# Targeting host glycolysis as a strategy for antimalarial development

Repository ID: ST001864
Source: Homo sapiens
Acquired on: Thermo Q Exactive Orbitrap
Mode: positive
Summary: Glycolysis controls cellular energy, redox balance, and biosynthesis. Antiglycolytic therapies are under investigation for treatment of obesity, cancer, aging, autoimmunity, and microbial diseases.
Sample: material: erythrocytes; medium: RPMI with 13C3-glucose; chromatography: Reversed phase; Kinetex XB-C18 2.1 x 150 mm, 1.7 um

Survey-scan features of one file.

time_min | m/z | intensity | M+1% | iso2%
0.06 | 79.022 | 1.1e8 | - | -
0.13 | 79.022 | 1.0e8 | - | -
0.13 | 74.061 | 1.1e7 | - | -
0.13 | 100.076 | 1.1e7 | - | -
0.17 | 79.019 | 7.2e5 | - | -
0.18 | 171.993 | 5.9e5 | - | -
0.18 | 111.021 | 5.7e5 | - | -
0.18 | 169.977 | 5.4e5 | - | -
0.18 | 199.988 | 4.7e5 | - | -
0.18 | 139.988 | 4.6e5 | - | -
0.18 | 175.942 | 4.2e5 | - | -
0.18 | 355.855 | 3.5e5 | - | -
0.20 | 100.076 | 1.0e7 | - | -
0.20 | 140.951 | 6.3e5 | - | -
0.20 | 184.986 | 5.6e5 | - | -
0.21 | 135.946 | 5.4e5 | - | -
0.21 | 151.941 | 5.3e5 | - | -
0.21 | 133.930 | 4.7e5 | - | -
0.22 | 149.941 | 8.7e5 | - | -
0.22 | 131.930 | 7.3e5 | - | -
0.22 | 303.884 | 4.4e5 | - | -
0.23 | 141.959 | 1.0e6 | - | -
0.23 | 172.957 | 8.4e5 | - | -
0.23 | 174.957 | 7.4e5 | - | -
0.23 | 115.965 | 5.9e5 | - | -
0.23 | 200.973 | 5.9e5 | - | -
0.23 | 159.969 | 5.3e5 | - | -
0.23 | 131.974 | 5.3e5 | - | -
0.23 | 98.513 | 5.2e5 | - | -
0.23 | 154.990 | 5.1e5 | - | -
0.23 | 100.511 | 4.6e5 | - | -
0.23 | 182.985 | 4.5e5 | - | -
0.30 | 79.022 | 9.8e7 | - | -
0.41 | 79.022 | 9.9e7 | - | -
0.41 | 81.018 | 4.8e6 | - | -
0.47 | 79.022 | 8.9e7 | - | -
0.47 | 74.061 | 1.0e7 | - | -
0.49 | 81.018 | 4.4e6 | - | -
0.50 | 79.022 | 9.1e7 | - | -
0.54 | 74.061 | 1.1e7 | - | -
0.55 | 131.118 | 9.5e6 | - | -
0.64 | 79.022 | 8.5e7 | - | -
0.64 | 100.076 | 1.1e7 | - | -
0.69 | 74.061 | 1.2e7 | - | -
0.72 | 100.076 | 1.0e7 | - | -
0.73 | 74.061 | 1.1e7 | - | -
0.73 | 188.071 | 4.2e5 | 11 | -
0.74 | 79.022 | 8.2e7 | - | -
0.88 | 74.061 | 1.2e7 | - | -
0.92 | 82.538 | 8.4e6 | - | -
0.93 | 117.991 | 1.8e6 | 14 | 47
0.93 | 141.007 | 1.7e6 | 14 | 44
0.93 | 177.164 | 1.7e6 | 13 | -
0.93 | 157.084 | 1.2e6 | - | -
0.93 | 136.001 | 1.0e6 | 11 | 42
0.93 | 159.017 | 1.0e6 | 12 | 47
0.93 | 195.175 | 7.5e5 | 13 | -
0.93 | 214.981 | 4.8e5 | - | -
0.93 | 257.248 | 4.8e5 | - | -
0.93 | 94.546 | 4.6e5 | - | -
0.95 | 101.031 | 6.1e5 | - | -
0.96 | 128.020 | 1.2e7 | 3 | 14
0.96 | 110.009 | 4.4e6 | 3 | 14
0.96 | 105.004 | 2.0e6 | 12 | 14
0.96 | 129.020 | 1.5e6 | 8 | -
0.96 | 271.188 | 1.5e6 | 14 | -
0.96 | 86.994 | 8.0e5 | 13 | 14
0.96 | 111.010 | 5.6e5 | - | -
0.96 | 165.007 | 5.2e5 | - | -
0.96 | 231.971 | 4.1e5 | - | -
0.98 | 82.538 | 1.4e7 | 1 | -
0.98 | 100.025 | 5.1e6 | 2 | 16
0.98 | 71.030 | 2.6e6 | - | -
0.98 | 83.537 | 2.1e6 | - | -
0.98 | 82.015 | 2.1e6 | 13 | 15
0.98 | 83.040 | 9.2e5 | - | -
0.98 | 101.026 | 6.9e5 | - | -
0.98 | 80.949 | 6.8e5 | - | -
0.98 | 94.546 | 5.8e5 | - | -
0.98 | 124.042 | 5.6e5 | - | -
0.98 | 98.919 | 5.1e5 | - | -
0.98 | 72.029 | 4.0e5 | - | -
0.98 | 72.082 | 3.5e5 | - | -
0.99 | 151.035 | 8.9e6 | 5 | 15
0.99 | 146.165 | 8.1e6 | 8 | -
0.99 | 94.046 | 5.0e6 | - | -
0.99 | 123.041 | 4.7e6 | 4 | 14
0.99 | 122.925 | 4.3e6 | - | -
0.99 | 157.084 | 3.4e6 | 7 | -
0.99 | 129.139 | 3.2e6 | 7 | -
0.99 | 133.097 | 2.1e6 | 5 | -
0.99 | 83.038 | 1.7e6 | - | -
0.99 | 215.223 | 1.6e6 | 11 | -
0.99 | 96.922 | 1.6e6 | - | -
0.99 | 112.113 | 1.4e6 | 9 | -
0.99 | 152.036 | 1.2e6 | 10 | -
0.99 | 73.533 | 1.1e6 | - | -
0.99 | 118.035 | 1.1e6 | 13 | 16
0.99 | 130.087 | 9.9e5 | 8 | -
0.99 | 141.051 | 8.5e5 | 15 | 17
0.99 | 95.045 | 7.0e5 | - | -
0.99 | 242.000 | 5.1e5 | 20 | 26
0.99 | 171.099 | 4.0e5 | - | -
0.99 | 254.816 | 3.8e5 | - | -
0.99 | 158.165 | 3.8e5 | - | -
0.99 | 94.548 | 3.5e5 | - | -
1.00 | 203.223 | 1.1e7 | 10 | -
1.00 | 147.113 | 1.8e6 | 7 | -
1.00 | 79.019 | 1.4e6 | - | -
1.00 | 70.014 | 5.5e5 | - | -
1.00 | 88.024 | 4.9e5 | - | -
1.01 | 90.527 | 1.4e6 | - | -
1.01 | 91.543 | 4.3e5 | - | -
1.02 | 112.896 | 6.4e6 | - | -
1.02 | 101.004 | 3.2e6 | - | -
1.02 | 114.893 | 1.8e6 | - | -
1.02 | 122.058 | 6.4e5 | - | -
1.02 | 236.905 | 4.7e5 | - | -
1.02 | 99.532 | 4.2e5 | - | -
1.02 | 204.957 | 4.1e5 | - | -
1.02 | 102.035 | 4.1e5 | - | -
1.02 | 167.013 | 3.7e5 | - | -
1.03 | 320.866 | 9.0e5 | 14 | 33
1.03 | 304.892 | 8.8e5 | 15 | 28
1.03 | 288.918 | 7.7e5 | 15 | 23
1.03 | 272.945 | 4.3e5 | - | -
1.04 | 116.978 | 5.5e5 | - | -
1.04 | 372.880 | 3.9e5 | - | -
1.04 | 440.868 | 3.4e5 | - | -
1.05 | 456.842 | 3.8e5 | - | -
1.05 | 234.894 | 3.6e5 | - | -
1.06 | 264.845 | 4.4e6 | 2 | 50
1.06 | 248.871 | 2.1e6 | - | -
1.06 | 173.058 | 1.7e6 | - | -
1.06 | 232.897 | 9.6e5 | - | -
1.06 | 250.868 | 9.4e5 | - | -
1.06 | 484.781 | 7.5e5 | - | -
1.06 | 400.820 | 7.2e5 | - | -
1.06 | 468.807 | 6.8e5 | - | -
1.06 | 416.793 | 6.7e5 | - | -
1.06 | 552.768 | 5.3e5 | - | -
1.06 | 452.833 | 5.1e5 | - | -
1.06 | 280.818 | 5.1e5 | - | -
1.06 | 486.778 | 4.8e5 | - | -
1.06 | 155.079 | 4.8e5 | - | -
1.06 | 384.846 | 4.8e5 | - | -
1.06 | 500.755 | 4.5e5 | - | -
1.06 | 620.756 | 4.2e5 | - | -
1.06 | 233.079 | 4.2e5 | - | -
1.06 | 418.791 | 3.8e5 | - | -
1.06 | 470.804 | 3.7e5 | - | -
1.06 | 402.817 | 3.6e5 | - | -
1.06 | 344.984 | 3.5e5 | - | -
1.08 | 90.977 | 3.5e6 | - | -
1.08 | 189.160 | 3.0e6 | 10 | -
1.08 | 106.951 | 2.7e6 | - | -
1.08 | 226.952 | 2.2e6 | - | -
1.08 | 158.964 | 1.1e6 | - | -
1.08 | 193.035 | 1.0e6 | - | -
1.08 | 357.250 | 8.0e5 | - | -
1.08 | 177.061 | 7.4e5 | - | -
1.08 | 682.798 | 4.3e5 | - | -
1.08 | 536.795 | 4.3e5 | - | -
1.08 | 598.837 | 4.1e5 | - | -
1.08 | 568.742 | 4.1e5 | - | -
1.08 | 636.730 | 3.7e5 | - | -
1.09 | 242.926 | 7.8e6 | 4 | 8
1.09 | 478.836 | 2.8e6 | 7 | 21
1.09 | 394.874 | 2.5e6 | 6 | 15
1.09 | 462.862 | 1.7e6 | 8 | 14
1.09 | 630.784 | 1.1e6 | 11 | 29
1.09 | 578.771 | 1.0e6 | - | -
1.09 | 378.900 | 9.7e5 | - | -
1.09 | 614.811 | 7.7e5 | - | -
1.09 | 530.849 | 7.2e5 | - | -
1.09 | 714.746 | 6.9e5 | - | -
1.09 | 446.888 | 6.9e5 | - | -
1.09 | 698.772 | 6.8e5 | - | -
1.09 | 209.009 | 6.5e5 | - | -
1.09 | 310.913 | 6.5e5 | - | -
1.09 | 662.732 | 5.7e5 | - | -
1.09 | 730.720 | 5.5e5 | 21 | 48
1.09 | 782.733 | 5.4e5 | - | -
1.09 | 798.707 | 4.7e5 | - | -
1.09 | 580.769 | 4.4e5 | - | -
1.09 | 766.759 | 4.1e5 | - | -
1.09 | 235.057 | 4.0e5 | - | -
1.09 | 216.015 | 3.5e5 | - | -
1.10 | 274.873 | 1.6e7 | 3 | 22
1.10 | 258.899 | 1.3e7 | 4 | 15
1.10 | 190.912 | 5.7e6 | - | -
1.10 | 290.847 | 5.7e6 | 4 | 30
1.10 | 206.886 | 4.9e6 | - | -
1.10 | 410.848 | 3.6e6 | 6 | 19
1.10 | 426.822 | 2.9e6 | 6 | 29
1.10 | 494.810 | 2.8e6 | 8 | 28
1.10 | 342.861 | 2.5e6 | 5 | 21
1.10 | 174.938 | 1.9e6 | - | -
1.10 | 326.887 | 1.9e6 | - | -
1.10 | 510.784 | 1.7e6 | - | -
